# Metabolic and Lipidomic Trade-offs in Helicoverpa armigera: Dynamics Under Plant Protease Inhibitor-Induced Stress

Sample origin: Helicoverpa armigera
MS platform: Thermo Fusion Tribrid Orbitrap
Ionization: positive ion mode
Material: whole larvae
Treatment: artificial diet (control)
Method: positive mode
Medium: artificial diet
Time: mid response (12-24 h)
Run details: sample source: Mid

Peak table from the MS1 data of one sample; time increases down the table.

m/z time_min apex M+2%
368.3888 4.02 9.6e4 -
533.8427 4.02 4.7e4 -
991.5555 4.05 7.3e5 25
414.3580 4.05 6.4e5 4
1007.5295 4.05 4.1e5 27
658.5108 4.05 2.1e5 -
536.3802 4.05 1.4e5 -
573.3907 4.05 1.3e5 -
554.4056 4.05 9.2e4 -
357.3001 4.05 8.7e4 -
987.6035 4.05 8.5e4 -
674.4400 4.05 5.8e4 -
507.2925 4.05 4.8e4 -
860.6020 4.05 4.8e4 -
520.4379 4.05 4.6e4 -
370.4045 4.05 4.5e4 -
642.4795 4.05 4.5e4 -
501.3432 4.05 4.4e4 -
526.4104 4.08 5.6e5 6
516.3330 4.08 3.4e5 -
614.4846 4.08 2.9e5 9
336.3262 4.08 2.1e5 -
376.3188 4.08 1.7e5 -
541.3351 4.08 1.7e5 -
275.2582 4.08 1.1e5 -
543.3433 4.08 9.2e4 -
559.3617 4.08 4.8e4 -
507.2498 4.08 4.5e4 -
570.4582 4.17 4.3e5 5
297.2422 4.17 6.7e4 -
383.3159 4.17 5.2e4 -
598.4535 4.17 4.2e4 -
536.3707 4.23 1.8e5 -
578.4788 4.23 8.7e4 -
554.4265 4.23 6.2e4 -
468.3094 4.23 5.2e4 -
526.4316 4.26 4.6e5 6
461.2875 4.26 8.6e4 -
295.2633 4.26 4.7e4 -
446.4206 4.26 4.7e4 -
532.3550 4.29 5.5e5 7
374.3031 4.29 2.1e5 -
505.2567 4.29 8.0e4 -
489.8163 4.29 4.2e4 -
352.3212 4.32 4.8e5 -
439.2370 4.32 1.4e5 -
575.2122 4.32 4.6e4 -
482.4056 4.35 5.0e5 -
263.2370 4.35 2.1e5 -
337.2738 4.35 2.0e5 -
424.3763 4.35 1.7e5 -
507.2253 4.35 1.4e5 -
510.2826 4.35 1.0e5 -
510.4002 4.35 6.0e4 -
506.3313 4.35 4.4e4 -
380.3500 4.38 4.8e5 -
355.2847 4.38 2.6e5 -
358.3789 4.38 1.1e5 -
864.6333 4.38 7.1e4 -
464.3140 4.38 7.1e4 -
731.5445 4.38 6.7e4 -
367.3686 4.38 6.0e4 -
417.2616 4.38 5.2e4 -
359.3567 4.38 5.1e4 -
358.3927 4.38 4.4e4 -
321.2790 4.41 9.4e4 -
303.2683 4.41 9.0e4 -
466.3741 4.41 6.0e4 -
383.3308 4.41 5.9e4 -
381.2982 4.41 5.0e4 -
358.3815 4.44 2.7e5 12
358.3577 4.44 1.9e5 -
344.3161 4.44 1.7e5 -
495.3448 4.44 1.3e5 -
358.3512 4.44 1.2e5 -
437.3417 4.44 1.1e5 -
455.3525 4.44 9.1e4 -
483.3450 4.44 6.1e4 -
490.3896 4.44 6.0e4 -
298.2741 4.44 6.0e4 -
401.3411 4.44 4.5e4 -
518.4210 4.44 4.4e4 -
438.3792 4.47 4.1e5 -
408.2933 4.47 3.0e5 -
358.3551 4.47 2.2e5 -
498.4158 4.47 1.4e5 -
366.2978 4.47 1.0e5 -
623.3497 4.47 9.6e4 -
358.3840 4.47 8.6e4 -
414.3945 4.47 7.0e4 -
358.3476 4.47 4.3e4 -
412.2883 4.50 6.8e4 -
422.3481 4.50 4.6e4 -
309.2039 4.53 4.7e4 -
393.2404 4.56 3.4e5 8
861.5501 4.56 2.6e5 16
732.5478 4.56 7.7e4 -
394.3530 4.59 2.2e5 -
377.3263 4.59 1.2e5 -
372.3111 4.59 8.4e4 -
440.3738 4.59 5.3e4 -
1082.6121 4.59 4.3e4 -
746.4849 4.62 3.6e5 12
751.4403 4.62 3.1e5 13
767.4143 4.62 7.5e4 -
350.3267 4.62 7.0e4 -
481.3657 4.65 4.2e5 7
423.3624 4.65 2.4e5 -
441.3727 4.65 1.0e5 -
504.4417 4.65 7.3e4 -
476.4102 4.65 5.8e4 -
405.3519 4.65 4.6e4 -
509.2787 4.68 5.8e5 -
427.3033 4.68 2.0e5 -
261.2214 4.68 1.9e5 -
445.2540 4.68 1.7e5 -
986.6003 4.68 1.1e5 25
852.5376 4.68 7.7e4 -
243.2108 4.68 5.3e4 -
333.2401 4.71 6.9e5 -
356.3162 4.71 2.6e5 -
328.2847 4.71 2.2e5 -
328.3575 4.71 1.7e5 -
575.2597 4.71 1.5e5 -
846.5505 4.71 1.3e5 -
349.2141 4.71 1.1e5 -
425.2988 4.71 7.8e4 -
322.2717 4.71 5.8e4 -
1082.9462 4.71 4.9e4 -
300.2898 4.74 6.7e5 -
677.4032 4.74 1.7e5 -
655.4214 4.74 1.3e5 -
312.3625 4.74 4.9e4 -
315.2400 4.74 4.7e4 -
355.3685 4.77 2.3e5 -
353.2090 4.80 6.0e5 8
332.2797 4.80 5.0e5 -
301.2374 4.80 4.3e5 -
241.1799 4.80 3.4e5 -
594.3643 4.80 1.9e5 -
359.2906 4.80 1.1e5 -
287.2218 4.80 9.1e4 -
821.5185 4.80 9.1e4 31
370.4045 4.80 6.0e4 -
346.2953 4.83 9.9e4 -
651.4815 4.83 9.0e4 -
315.2639 4.83 8.2e4 -
524.3941 4.83 6.6e4 -
500.4679 4.83 4.2e4 -
681.3433 4.89 3.8e5 -
973.5346 4.89 2.3e5 -
1163.7023 4.89 1.4e5 31
335.3423 4.89 8.7e4 -
404.3275 4.89 7.1e4 -
1143.5720 4.89 4.5e4 -
702.4946 4.92 1.1e6 11
675.2624 4.92 1.9e5 -
702.5371 4.92 1.5e5 -
968.5792 4.92 1.4e5 -
668.3486 4.92 1.1e5 -
430.3893 4.92 7.9e4 -
674.4958 4.92 5.9e4 -
701.4744 4.95 5.8e5 11
834.5273 4.95 1.7e5 -
688.4794 4.95 1.0e5 -
815.3945 4.95 6.1e4 -
1138.6163 4.95 4.6e4 -
795.2635 4.95 4.4e4 -
794.5343 4.95 4.1e4 -
747.4066 4.98 9.9e5 11
812.5451 4.98 6.4e5 -
814.5611 4.98 5.8e5 14
657.4370 4.98 5.4e5 8
830.5557 4.98 3.6e5 -
727.2758 4.98 3.3e5 -
542.3225 4.98 2.4e5 -
836.5431 4.98 2.2e5 16
628.5004 4.98 2.0e5 -
445.2541 4.98 1.7e5 -
575.2599 4.98 1.2e5 -
852.5381 4.98 1.2e5 -
545.3116 4.98 9.0e4 -
770.4983 4.98 6.7e4 -
427.3897 4.98 5.9e4 -
518.3235 4.98 5.7e4 -
428.3909 4.98 5.6e4 -
834.6157 4.98 4.8e4 -
639.4260 4.98 4.7e4 -
642.4958 4.98 4.2e4 -
737.3782 4.98 4.2e4 -
288.9221 5.01 3.0e5 -
405.3214 5.01 3.0e5 -
413.3377 5.01 2.7e5 -
544.3381 5.01 2.2e5 -
505.3276 5.01 2.2e5 -
450.3559 5.01 2.1e5 -
640.4793 5.01 1.8e5 -
1083.7335 5.01 1.3e5 23
721.5376 5.01 1.3e5 -
829.5432 5.01 1.1e5 -
317.2063 5.01 7.4e4 -
703.5254 5.01 6.8e4 -
492.8846 5.01 6.2e4 -
592.4665 5.01 5.6e4 -
631.4189 5.01 4.9e4 -
911.5867 5.01 4.9e4 -
328.8342 5.01 4.5e4 -
387.3108 5.04 1.0e6 2
422.3480 5.04 5.0e5 -
443.2773 5.04 4.6e5 -
495.2910 5.04 2.1e5 -
483.2747 5.04 1.2e5 -
435.3197 5.04 9.2e4 -
743.5199 5.04 8.5e4 -
653.4376 5.04 7.8e4 -
566.8894 5.04 7.3e4 -
656.5109 5.04 6.0e4 -
278.8933 5.04 5.3e4 -
647.4512 5.04 4.6e4 -
634.8769 5.04 4.5e4 -
457.3018 5.04 4.1e4 -
572.3694 5.07 3.8e5 -
380.3162 5.07 2.3e5 -
256.2636 5.07 2.2e5 -
424.2803 5.07 2.0e5 -
424.8972 5.07 8.0e4 -
492.2678 5.07 6.9e4 -
402.2984 5.07 5.8e4 -
450.3794 5.07 5.1e4 -
356.9095 5.07 5.1e4 -
804.5543 5.07 4.4e4 -
810.5292 5.10 2.6e5 -
828.5398 5.10 2.5e5 -
584.4740 5.10 2.3e5 -
719.5220 5.10 8.1e4 -
832.5115 5.10 7.5e4 -
850.5220 5.10 7.1e4 -
650.4406 5.10 6.0e4 -
651.4222 5.10 5.1e4 -
339.1545 5.10 4.6e4 -
690.4588 5.10 4.2e4 -
348.2875 5.13 1.4e5 -
484.3062 5.13 1.3e5 -
516.2997 5.13 7.7e4 -
622.4683 5.13 5.9e4 -
343.2221 5.13 5.3e4 -
627.4239 5.13 5.0e4 -
373.2327 5.13 4.5e4 -
372.3475 5.16 9.0e5 -
326.3055 5.16 8.0e5 -
631.4557 5.16 2.5e5 -
394.3294 5.16 7.3e4 -
370.3682 5.16 5.4e4 -
482.3246 5.19 1.1e6 4
614.3413 5.19 4.3e5 -
540.4476 5.19 3.0e5 -
504.3072 5.19 1.9e5 -
562.3276 5.19 1.7e5 -
682.3294 5.19 1.4e5 -
526.2882 5.19 1.0e5 -
645.4346 5.19 9.3e4 -
563.2660 5.19 7.2e4 -
750.3166 5.19 5.3e4 -
594.2764 5.19 4.9e4 -
560.8724 5.19 4.7e4 -
617.3458 5.22 6.3e5 4
454.3895 5.22 5.1e5 -
356.3525 5.22 3.0e5 -
669.3597 5.22 1.5e5 -
676.4555 5.22 8.4e4 -
623.4275 5.22 7.8e4 -
776.5741 5.22 4.6e4 -
496.4212 5.25 2.9e5 -
624.4477 5.25 1.4e5 -
386.3631 5.25 1.4e5 -
357.3153 5.29 6.3e4 -
428.3164 5.32 1.6e5 -
374.3630 5.32 1.3e5 -
541.3675 5.35 4.7e5 3
411.3042 5.35 1.8e5 -
472.4364 5.35 1.7e5 -
452.3949 5.38 2.7e5 -
416.3737 5.38 8.7e4 -
340.3575 5.38 8.4e4 -
472.4000 5.41 1.4e5 -
579.3236 5.41 8.8e4 -
370.4045 5.41 4.6e4 -
335.2557 5.44 1.5e5 -
484.4363 5.44 4.1e4 -
565.3143 5.47 1.1e5 -
314.3054 5.47 8.6e4 -
435.2509 5.47 6.7e4 -
485.3608 5.47 4.8e4 -
419.2770 5.50 2.1e5 -
408.3686 5.50 1.6e5 -
391.3420 5.50 8.6e4 -
790.5899 5.50 7.8e4 -
394.2934 5.50 4.8e4 -
455.3134 5.53 2.8e5 -
442.3893 5.53 2.6e5 -
376.3188 5.53 2.2e5 -
621.3112 5.53 2.1e5 -
643.2932 5.53 7.0e4 -
681.3982 5.53 6.5e4 -
325.2739 5.53 4.2e4 -
450.3920 5.56 2.5e5 -
354.3367 5.56 2.4e5 -
716.4742 5.56 1.4e5 -
721.4295 5.56 7.7e4 -
450.3579 5.56 7.4e4 -
508.3402 5.56 6.2e4 -
703.5409 5.56 5.9e4 -
686.5746 5.56 5.0e4 -
638.3378 5.56 4.8e4 -
676.4418 5.56 4.7e4 -
398.4359 5.56 4.5e4 -
683.5440 5.59 5.5e5 11
415.2369 5.59 2.3e5 -
483.2244 5.59 1.9e5 -
336.3262 5.59 1.6e5 -
369.2403 5.59 1.6e5 -
745.5146 5.59 1.5e5 -
551.2120 5.59 9.8e4 -
505.2065 5.59 7.1e4 -
284.8703 5.59 6.2e4 -
473.1957 5.59 4.1e4 -
331.2844 5.62 2.6e5 -
832.5719 5.62 1.4e5 -
364.3422 5.62 4.7e4 -
709.5598 5.65 3.0e5 13
468.3686 5.65 8.8e4 -
490.3508 5.65 7.2e4 -
771.5301 5.65 5.5e4 -
386.3267 5.68 1.5e5 -
357.3001 5.68 1.2e5 -
596.3800 5.68 1.1e5 -
245.2265 5.68 1.0e5 -
735.5757 5.68 7.7e4 -
601.3354 5.68 7.1e4 -
295.2632 5.71 9.3e5 -
394.3318 5.71 6.4e5 -
263.2370 5.71 6.3e5 -
281.2476 5.71 2.8e5 -
299.2581 5.71 2.1e5 -
335.2557 5.71 1.7e5 -
546.4156 5.71 1.7e5 -
554.4419 5.71 1.4e5 -
341.3051 5.71 1.2e5 -
409.3467 5.71 9.9e4 -
330.3004 5.71 9.6e4 -
411.3260 5.71 7.4e4 -
354.3004 5.71 7.2e4 -
497.3629 5.71 6.4e4 -
509.2404 5.71 6.0e4 -
341.2476 5.71 6.0e4 -
358.3316 5.71 5.9e4 -
437.3595 5.71 5.2e4 -
627.3254 5.71 5.2e4 -
303.2320 5.71 5.1e4 -
472.3792 5.71 4.7e4 -
225.1486 5.74 3.2e5 -
425.3416 5.74 2.9e5 -
373.3102 5.74 1.8e5 -
419.3311 5.74 1.7e5 -
231.2109 5.74 1.2e5 -
355.2634 5.74 1.1e5 -
445.3680 5.74 9.1e4 -
357.2790 5.74 9.0e4 -
343.2633 5.74 7.5e4 -
353.3416 5.74 7.1e4 -
327.2320 5.74 6.2e4 -
275.2006 5.74 5.8e4 -
381.2791 5.74 5.3e4 -
287.2006 5.74 4.3e4 -
515.3734 5.77 1.3e5 -
369.2790 5.77 7.3e4 -
543.3328 5.77 5.6e4 -
817.5799 5.77 5.4e4 -
289.2163 5.77 4.8e4 -
467.2796 5.80 2.9e5 -
319.1905 5.80 1.9e5 -
489.2616 5.80 1.8e5 -
746.5635 5.80 1.1e5 -
538.3861 5.80 9.7e4 -
311.1855 5.80 9.4e4 -
834.5870 5.80 8.1e4 -
347.3158 5.80 6.1e4 -
848.5664 5.80 5.5e4 -
804.6055 5.80 4.7e4 -
553.3295 5.83 6.0e5 7
559.4111 5.83 4.1e5 -
559.3375 5.83 3.7e5 -
421.2543 5.83 3.4e5 -
723.5536 5.83 1.9e5 -
416.3138 5.83 1.7e5 -
593.4787 5.83 1.5e5 -
672.5267 5.83 1.5e5 -
716.5529 5.83 1.1e5 -
834.5274 5.83 9.7e4 -
438.2959 5.83 9.3e4 -
